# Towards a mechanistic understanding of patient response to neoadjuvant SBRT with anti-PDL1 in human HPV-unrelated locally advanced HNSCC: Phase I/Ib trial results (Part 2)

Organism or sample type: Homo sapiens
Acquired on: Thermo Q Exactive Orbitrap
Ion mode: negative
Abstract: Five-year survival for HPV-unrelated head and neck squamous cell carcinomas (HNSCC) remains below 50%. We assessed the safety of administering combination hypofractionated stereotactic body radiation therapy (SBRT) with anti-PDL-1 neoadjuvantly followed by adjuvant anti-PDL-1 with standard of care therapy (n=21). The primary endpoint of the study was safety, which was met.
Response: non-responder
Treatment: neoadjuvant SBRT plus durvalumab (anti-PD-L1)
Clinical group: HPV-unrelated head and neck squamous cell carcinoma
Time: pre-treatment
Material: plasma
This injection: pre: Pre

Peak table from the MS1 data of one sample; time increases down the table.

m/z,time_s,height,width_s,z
276.100,204,3.2e4,27,-
133.998,205,1.7e5,43,-
131.011,205,1.5e5,45,-
114.008,205,1.2e5,3,-
67.029,205,1.1e5,41,-
128.024,205,1.1e5,41,-
169.026,205,1.0e5,45,-
104.011,205,1.0e5,26,-
170.010,205,9.2e4,43,-
170.022,205,5.6e4,33,-
250.048,205,4.7e4,40,-
148.001,205,4.6e4,30,-
213.041,205,3.6e4,35,-
151.061,205,3.3e4,35,-
91.005,205,3.3e4,18,-
226.060,205,3.2e4,24,-
124.998,205,3.1e4,12,-
94.028,205,3.0e4,16,-
100.003,205,2.9e4,9,-
110.023,205,2.5e4,5,-
152.009,205,2.4e4,5,-
207.042,205,1.8e5,40,-
162.041,205,1.6e5,45,-
160.062,205,1.6e5,41,-
212.057,205,1.5e5,40,-
148.025,205,1.5e5,45,-
148.014,205,1.5e5,45,-
151.025,205,1.4e5,43,-
199.073,205,1.4e5,44,-
165.041,205,1.4e5,45,-
119.047,205,1.4e5,43,-
134.058,205,1.4e5,43,-
146.071,205,1.3e5,47,-
227.068,205,1.3e5,40,-
187.062,205,1.3e5,45,-
161.082,205,1.2e5,47,-
150.066,205,1.1e5,47,-
149.009,205,1.1e5,45,-
156.055,205,1.1e5,46,-
252.100,205,1.1e5,37,-
